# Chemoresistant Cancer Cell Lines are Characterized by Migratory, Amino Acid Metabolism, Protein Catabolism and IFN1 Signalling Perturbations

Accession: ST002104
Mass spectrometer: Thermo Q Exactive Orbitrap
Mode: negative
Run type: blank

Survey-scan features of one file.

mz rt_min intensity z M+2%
187.894 29.98 2.0e5 - -
128.035 29.98 1.4e5 - -
404.702 29.99 3.1e5 - -
185.896 29.99 2.3e5 - -
466.624 29.99 1.8e5 - -
294.820 29.99 1.5e5 - -
376.730 30.01 1.3e5 - -
187.843 30.02 2.2e5 - -
288.156 30.02 1.6e5 - -
114.932 30.02 1.6e5 - -
207.863 30.02 1.3e5 - -
296.818 30.02 1.2e5 - -
317.771 30.04 2.9e5 - -
549.271 30.04 2.0e5 - -
279.800 30.05 1.9e5 - -
321.757 30.05 1.2e5 - -
232.825 30.07 2.1e5 - -
481.657 30.07 1.7e5 - -
98.937 30.07 1.2e5 - -
197.870 30.07 1.2e5 - -
302.796 30.09 1.9e5 - -
309.173 30.09 1.9e5 - -
294.179 30.09 1.7e5 - -
213.186 30.09 1.1e5 - -
205.858 30.10 3.6e5 - -
185.890 30.10 3.2e5 - -
187.889 30.10 3.0e5 - -
203.802 30.10 2.9e5 - -
468.623 30.10 1.8e5 - -
296.707 30.10 1.7e5 - -
107.937 30.10 1.2e5 - -
205.799 30.12 3.7e5 - -
187.838 30.12 3.1e5 - -
185.839 30.12 3.1e5 - -
187.852 30.12 2.8e5 - -
315.773 30.12 2.8e5 - -
294.709 30.12 2.5e5 - -
369.945 30.12 1.8e5 - -
304.794 30.12 1.7e5 - -
184.860 30.12 1.6e5 - -
402.704 30.12 1.6e5 - -
189.836 30.12 1.5e5 - -
98.967 30.12 1.5e5 - -
292.712 30.12 1.4e5 - -
404.647 30.13 1.7e5 - -
213.863 30.13 1.4e5 - -
183.139 30.15 1.2e5 - -
203.869 30.16 4.5e5 - -
205.868 30.16 3.9e5 - -
456.662 30.16 1.8e5 - -
470.669 30.16 1.7e5 - -
225.149 30.18 1.7e5 - -
186.858 30.18 1.3e5 - -
390.701 30.19 1.1e5 - -
294.799 30.25 3.4e5 - -
203.859 30.25 2.0e5 - -
98.930 30.25 1.7e5 - -
185.902 30.25 1.4e5 - -
188.829 30.25 1.3e5 - -
278.784 30.25 1.2e5 - -
390.665 30.27 2.3e5 - -
262.848 30.27 1.2e5 - -
91.040 30.27 1.1e5 - -
406.701 30.28 2.2e5 - -
105.931 30.28 1.6e5 - -
135.045 30.28 1.5e5 - -
483.657 30.28 1.4e5 - -
170.997 30.30 1.4e5 - -
195.872 30.31 1.8e5 - -
200.174 30.31 1.2e5 - -
177.092 30.33 2.1e5 - -
245.986 30.33 1.4e5 - -
213.863 30.33 1.3e5 - -
207.850 30.34 1.6e5 - -
178.872 30.34 1.3e5 - -
490.595 30.36 1.8e5 - -
185.845 30.37 2.0e5 - -
391.689 30.37 1.2e5 - -
467.625 30.40 1.8e5 - -
115.040 30.40 1.7e5 - -
176.071 30.40 1.6e5 - -
92.067 30.40 1.4e5 - -
205.848 30.42 4.0e5 - -
203.808 30.42 2.0e5 - -
141.915 30.42 1.4e5 - -
121.050 30.42 1.3e5 - -
188.862 30.44 1.8e5 - -
132.929 30.44 1.3e5 - -
220.857 30.44 1.2e5 - -
479.659 30.45 1.9e5 - -
269.248 30.45 1.3e5 - -
292.010 30.47 1.9e5 - -
281.249 30.47 1.9e5 - -
209.837 30.47 1.6e5 - -
408.699 30.47 1.4e5 - -
279.800 30.47 1.4e5 - -
453.334 30.47 1.2e5 - -
470.666 30.48 1.2e5 - -
369.944 30.48 1.2e5 - -
185.890 30.50 2.3e5 - -
203.860 30.50 2.1e5 - -
176.860 30.50 1.3e5 - -
279.834 30.50 1.3e5 - -
107.938 30.51 1.5e5 - -
218.828 30.53 2.2e5 - -
454.664 30.54 1.9e5 - -
115.076 30.54 1.4e5 - -
456.662 30.54 1.1e5 - -
294.179 30.56 1.7e5 - -
292.801 30.57 2.4e5 - -
98.930 30.57 1.6e5 - -
189.837 30.57 1.4e5 - -
139.917 30.57 1.3e5 - -
294.719 30.59 2.3e5 - -
185.845 30.59 2.1e5 - -
221.154 30.59 1.8e5 - -
187.880 30.60 2.2e5 - -
485.591 30.60 1.9e5 - -
385.234 30.60 1.2e5 - -
205.806 30.63 2.8e5 - -
185.896 30.63 2.7e5 - -
294.820 30.63 2.0e5 - -
114.932 30.63 1.6e5 - -
207.863 30.63 1.5e5 - -
178.873 30.63 1.3e5 - -
150.921 30.63 1.3e5 - -
190.868 30.63 1.3e5 - -
260.850 30.66 1.8e5 - -
139.007 30.66 1.7e5 - -
294.799 30.68 4.3e5 - -
296.798 30.69 2.4e5 - -
232.825 30.69 2.0e5 - -
123.897 30.69 1.7e5 - -
304.794 30.69 1.5e5 - -
205.795 30.71 2.1e5 - -
185.836 30.71 1.9e5 - -
278.785 30.74 1.1e5 - -
407.656 30.75 2.1e5 - -
298.189 30.75 1.4e5 - -
292.801 30.77 2.6e5 - -
205.848 30.78 4.2e5 - -
369.944 30.78 1.4e5 - -
187.895 30.80 2.2e5 - -
185.846 30.80 1.3e5 - -
279.799 30.80 1.1e5 - -
319.760 30.81 1.6e5 - -
205.867 30.83 5.1e5 - -
187.839 30.83 2.6e5 - -
203.802 30.83 2.2e5 - -
453.334 30.83 2.0e5 - -
207.850 30.83 1.8e5 - -
185.841 30.83 1.5e5 - -
187.832 30.83 1.2e5 - -
92.067 30.83 1.2e5 - -
269.248 30.83 1.1e5 - -
203.869 30.84 5.0e5 - -
203.808 30.84 2.0e5 - -
652.492 30.84 1.8e5 - -
203.797 30.84 1.8e5 - -
292.010 30.84 1.4e5 - -
187.843 30.84 1.3e5 - -
307.761 30.84 1.2e5 - -
549.271 30.87 2.0e5 - -
283.766 30.87 1.9e5 - -
88.040 30.91 1.3e5 - -
385.722 30.92 1.6e5 - -
485.591 30.92 1.6e5 - -
185.890 30.94 1.6e5 - -
203.859 30.94 1.4e5 - -
294.730 30.95 4.1e5 - -
200.173 30.95 1.5e5 - -
101.060 30.97 1.1e5 - -
221.154 30.98 1.8e5 - -
225.172 30.98 1.4e5 - -
139.917 30.98 1.2e5 - -
141.915 31.00 1.3e5 - -
339.749 31.03 1.1e5 - -
205.795 31.04 3.3e5 - -
203.798 31.04 2.6e5 - -
294.819 31.04 2.4e5 - -
185.836 31.04 2.3e5 - -
294.701 31.04 2.0e5 - -
187.894 31.04 1.8e5 - -
232.825 31.04 1.3e5 - -
195.872 31.06 1.4e5 - -
394.696 31.06 1.4e5 - -
187.884 31.07 2.6e5 - -
182.916 31.07 1.7e5 - -
132.929 31.09 2.2e5 - -
235.170 31.09 1.8e5 - -
302.796 31.09 1.7e5 - -
321.696 31.09 1.6e5 - -
262.848 31.09 1.5e5 - -
402.703 31.09 1.3e5 - -
205.866 31.10 3.5e5 - -
305.790 31.10 1.7e5 - -
402.649 31.10 1.4e5 - -
281.248 31.10 1.4e5 - -
471.634 31.10 1.3e5 - -
105.932 31.12 1.6e5 - -
463.629 31.12 1.2e5 - -
203.819 31.13 2.0e5 - -
225.149 31.13 1.7e5 - -
188.829 31.13 1.3e5 - -
477.661 31.13 1.3e5 - -
139.007 31.16 1.5e5 - -
221.082 31.16 1.2e5 - -
304.794 31.18 1.7e5 - -
105.931 31.18 1.4e5 - -
465.661 31.19 1.3e5 - -
292.793 31.21 1.5e5 - -
289.796 31.21 1.4e5 - -
115.076 31.21 1.1e5 - -
465.628 31.22 1.8e5 - -
176.071 31.22 1.6e5 - -
139.917 31.22 1.6e5 - -
407.656 31.24 2.6e5 - -
463.663 31.24 1.3e5 - -
205.800 31.28 2.8e5 - -
187.838 31.28 2.2e5 - -
294.709 31.28 2.1e5 - -
185.840 31.28 1.8e5 - -
203.860 31.28 1.8e5 - -
154.087 31.28 1.5e5 - -
321.696 31.28 1.4e5 - -
230.766 31.28 1.3e5 - -
182.916 31.28 1.1e5 - -
205.816 31.30 3.1e5 - -
203.802 31.30 2.2e5 - -
294.829 31.30 1.5e5 - -
292.712 31.30 1.3e5 - -
483.656 31.32 1.5e5 - -
292.801 31.33 3.1e5 - -
385.722 31.33 1.8e5 - -
485.591 31.33 1.5e5 - -
105.932 31.33 1.4e5 - -
279.800 31.33 1.2e5 - -
106.939 31.33 1.2e5 - -
463.629 31.35 1.9e5 - -
123.897 31.35 1.8e5 - -
207.850 31.35 1.8e5 - -
117.075 31.35 1.4e5 - -
304.794 31.35 1.2e5 - -
186.831 31.36 1.2e5 - -
225.172 31.38 1.6e5 - -
132.929 31.38 1.4e5 - -
178.873 31.38 1.2e5 - -
205.848 31.39 4.0e5 - -
739.430 31.39 1.4e5 - -
232.825 31.39 1.3e5 - -
105.931 31.39 1.3e5 - -
221.789 31.41 1.4e5 - -
135.971 31.41 1.3e5 - -
394.722 31.42 2.0e5 - -
474.662 31.42 1.4e5 - -
188.829 31.42 1.2e5 - -
296.797 31.44 2.8e5 - -
294.819 31.44 2.5e5 - -
205.794 31.44 2.2e5 - -
203.797 31.44 2.1e5 - -
185.895 31.44 2.0e5 - -
203.808 31.44 1.7e5 - -
292.010 31.44 1.6e5 - -
139.917 31.44 1.4e5 - -
453.334 31.44 1.4e5 - -
230.766 31.47 1.5e5 - -
257.239 31.47 1.2e5 - -
195.872 31.48 1.5e5 - -
294.730 31.50 3.8e5 - -
159.029 31.50 1.2e5 - -
139.007 31.51 1.6e5 - -
185.890 31.51 1.6e5 - -
321.757 31.51 1.3e5 - -
319.760 31.51 1.3e5 - -
470.668 31.51 1.2e5 - -
186.864 31.51 1.1e5 - -
466.624 31.51 1.1e5 - -
305.790 31.53 1.8e5 - -
463.663 31.53 1.5e5 - -
205.799 31.54 3.5e5 - -
203.802 31.54 2.9e5 - -
294.709 31.54 2.5e5 - -
185.840 31.54 1.9e5 - -
741.502 31.54 1.9e5 - -
549.271 31.54 1.9e5 - -
294.829 31.54 1.8e5 - -
336.733 31.54 1.6e5 - -
107.938 31.54 1.3e5 - -
220.146 31.54 1.3e5 - -
280.781 31.54 1.2e5 - -
187.838 31.56 1.9e5 - -
477.661 31.57 1.5e5 - -
253.217 31.59 1.2e5 - -
309.173 31.60 2.0e5 - -
385.722 31.60 1.8e5 - -
283.766 31.60 1.2e5 - -
480.622 31.62 1.8e5 - -
323.693 31.62 1.5e5 - -
105.932 31.62 1.5e5 - -
650.494 31.62 1.4e5 - -
212.845 31.62 1.2e5 - -
205.816 31.63 3.2e5 - -
203.818 31.63 2.3e5 - -
121.050 31.63 1.1e5 - -
188.939 31.65 1.2e5 - -
113.024 31.65 1.1e5 - -
96.933 31.66 1.6e5 - -
296.818 31.69 1.3e5 - -
496.588 31.73 1.3e5 - -
218.793 31.73 1.1e5 - -
483.657 31.74 1.4e5 - -
188.829 31.76 1.3e5 - -
221.811 31.77 1.2e5 - -
466.624 31.79 1.2e5 - -
400.651 31.80 1.5e5 - -
176.071 31.80 1.1e5 - -
221.154 31.85 1.7e5 - -
213.186 31.85 1.1e5 - -
159.030 31.86 1.5e5 - -
471.635 31.86 1.2e5 - -
294.730 31.91 3.5e5 - -
656.489 31.91 1.6e5 - -
